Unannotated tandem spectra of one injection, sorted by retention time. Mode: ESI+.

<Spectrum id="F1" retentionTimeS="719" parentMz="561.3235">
<peak_mz>561.320 559.378 559.517 515.319 176.064 132.990 286.026 514.482 90.977 454.045</peak_mz>
<height>1.00 0.64 0.54 0.27 0.15 0.13 0.13 0.13 0.13 0.12</height>
</Spectrum>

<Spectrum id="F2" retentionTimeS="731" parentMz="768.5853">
<peak_mz>184.075 709.510 146.983 627.526 164.008 563.544 768.594 585.538 79.062 86.099</peak_mz>
<height>1.00 0.35 0.17 0.15 0.15 0.14 0.13 0.13 0.12 0.12</height>
</Spectrum>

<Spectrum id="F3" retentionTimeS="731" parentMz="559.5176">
<peak_mz>559.514 515.317 244.069 323.225 272.005 192.126 301.061 302.190 269.272 140.964</peak_mz>
<height>1.00 0.32 0.19 0.17 0.16 0.15 0.15 0.15 0.14 0.13</height>
</Spectrum>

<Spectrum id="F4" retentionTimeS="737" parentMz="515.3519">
<peak_mz>515.350 286.995 513.518 224.107 403.732 371.813 471.318 80.952 283.299 310.060</peak_mz>
<height>1.00 0.11 0.11 0.10 0.10 0.10 0.10 0.10 0.09 0.09</height>
</Spectrum>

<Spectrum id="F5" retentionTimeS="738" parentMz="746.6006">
<peak_mz>184.075 87.048 185.077 605.555 387.288 482.309 742.567 249.176 156.148 619.446</peak_mz>
<height>1.00 0.18 0.16 0.16 0.12 0.11 0.11 0.11 0.11 0.11</height>
</Spectrum>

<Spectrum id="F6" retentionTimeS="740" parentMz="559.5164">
<peak_mz>559.518 515.309 525.812 433.113 242.284 198.868 263.235 110.037 511.340 197.161</peak_mz>
<height>1.00 0.42 0.25 0.24 0.23 0.21 0.21 0.21 0.20 0.20</height>
</Spectrum>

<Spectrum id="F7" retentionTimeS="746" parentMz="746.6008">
<peak_mz>184.074 605.561 606.562 175.135 392.964 742.567 123.863 452.783 260.055 85.104</peak_mz>
<height>1.00 0.21 0.15 0.12 0.11 0.11 0.10 0.10 0.09 0.09</height>
</Spectrum>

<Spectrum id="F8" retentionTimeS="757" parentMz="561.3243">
<peak_mz>561.324 559.516 559.383 515.324 182.885 323.054 330.839 515.405 470.314 176.066</peak_mz>
<height>1.00 0.72 0.59 0.25 0.14 0.13 0.13 0.12 0.12 0.11</height>
</Spectrum>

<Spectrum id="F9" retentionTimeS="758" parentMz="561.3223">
<peak_mz>559.516 559.383 561.329 515.317 281.306 158.967 80.950 121.105 303.151 106.966</peak_mz>
<height>1.00 0.87 0.81 0.18 0.17 0.16 0.14 0.14 0.13 0.13</height>
</Spectrum>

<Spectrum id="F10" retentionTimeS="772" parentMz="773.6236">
<peak_mz>184.075 185.078 164.008 83.087 133.109 124.094 108.085 117.095 736.897 726.535</peak_mz>
<height>1.00 0.15 0.12 0.11 0.10 0.10 0.10 0.10 0.09 0.09</height>
</Spectrum>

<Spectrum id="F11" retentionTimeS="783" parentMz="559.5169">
<peak_mz>559.519 515.321 80.950 226.963 119.086 242.866 490.203 453.398 221.142 241.193</peak_mz>
<height>1.00 0.27 0.21 0.21 0.17 0.16 0.16 0.14 0.13 0.13</height>
</Spectrum>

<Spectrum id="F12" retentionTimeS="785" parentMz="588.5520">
<peak_mz>588.547 254.819 388.098 264.986 528.400 208.898 309.322 504.968 164.922 352.829</peak_mz>
<height>1.00 0.31 0.20 0.19 0.19 0.18 0.18 0.17 0.16 0.16</height>
</Spectrum>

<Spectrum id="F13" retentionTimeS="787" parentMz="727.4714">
<peak_mz>685.435 686.430 392.300 339.291 724.529 215.156 218.919 308.294 452.805 233.174</peak_mz>
<height>1.00 0.37 0.32 0.27 0.19 0.19 0.17 0.17 0.16 0.16</height>
</Spectrum>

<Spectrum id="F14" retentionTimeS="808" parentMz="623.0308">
<peak_mz>623.027 540.003 541.008 558.016 475.998 457.982 292.918 415.967 333.955 393.964</peak_mz>
<height>1.00 0.79 0.50 0.42 0.34 0.31 0.26 0.26 0.24 0.24</height>
</Spectrum>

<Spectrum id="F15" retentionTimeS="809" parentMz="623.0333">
<peak_mz>540.008 623.032 455.983 541.010 475.994 186.969 393.973 351.970 477.989 416.963</peak_mz>
<height>1.00 0.82 0.33 0.29 0.25 0.24 0.24 0.23 0.23 0.21</height>
</Spectrum>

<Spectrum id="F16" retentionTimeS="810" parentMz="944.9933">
<peak_mz>944.984 593.400 575.209 167.948 557.808 823.153 644.440 109.104 112.060 467.223</peak_mz>
<height>1.00 0.94 0.85 0.75 0.75 0.75 0.74 0.72 0.72 0.71</height>
</Spectrum>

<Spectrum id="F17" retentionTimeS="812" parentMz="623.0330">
<peak_mz>623.031 540.002 477.989 415.972 475.992 455.991 558.010 289.943 238.880 353.954</peak_mz>
<height>1.00 0.58 0.40 0.27 0.27 0.24 0.22 0.20 0.19 0.18</height>
</Spectrum>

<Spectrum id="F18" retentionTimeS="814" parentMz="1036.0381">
<peak_mz>943.994 944.991 115.038 526.504 849.371 945.999 144.995 87.102 116.038 440.104</peak_mz>
<height>1.00 0.39 0.37 0.20 0.13 0.13 0.12 0.11 0.10 0.10</height>
</Spectrum>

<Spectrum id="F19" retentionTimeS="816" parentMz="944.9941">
<peak_mz>944.985 676.953 715.246 793.786 772.066 686.217 494.923 214.916 175.085 111.094</peak_mz>
<height>1.00 0.41 0.30 0.28 0.28 0.27 0.25 0.25 0.24 0.23</height>
</Spectrum>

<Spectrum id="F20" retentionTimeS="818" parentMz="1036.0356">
<peak_mz>943.990 944.988 768.993 885.195 223.064 487.223 93.044 805.207 806.465 526.499</peak_mz>
<height>1.00 0.34 0.14 0.14 0.13 0.13 0.12 0.12 0.12 0.12</height>
</Spectrum>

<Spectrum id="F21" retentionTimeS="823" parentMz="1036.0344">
<peak_mz>943.989 115.038 526.505 944.985 1024.156 830.148 498.023 116.044 947.037 943.443</peak_mz>
<height>1.00 0.44 0.22 0.19 0.13 0.13 0.12 0.12 0.11 0.11</height>
</Spectrum>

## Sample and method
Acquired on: maXis
Study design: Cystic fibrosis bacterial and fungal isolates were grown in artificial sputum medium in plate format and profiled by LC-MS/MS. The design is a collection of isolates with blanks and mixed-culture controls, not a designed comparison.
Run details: run type: blank
Data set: CF Strains ASM Media
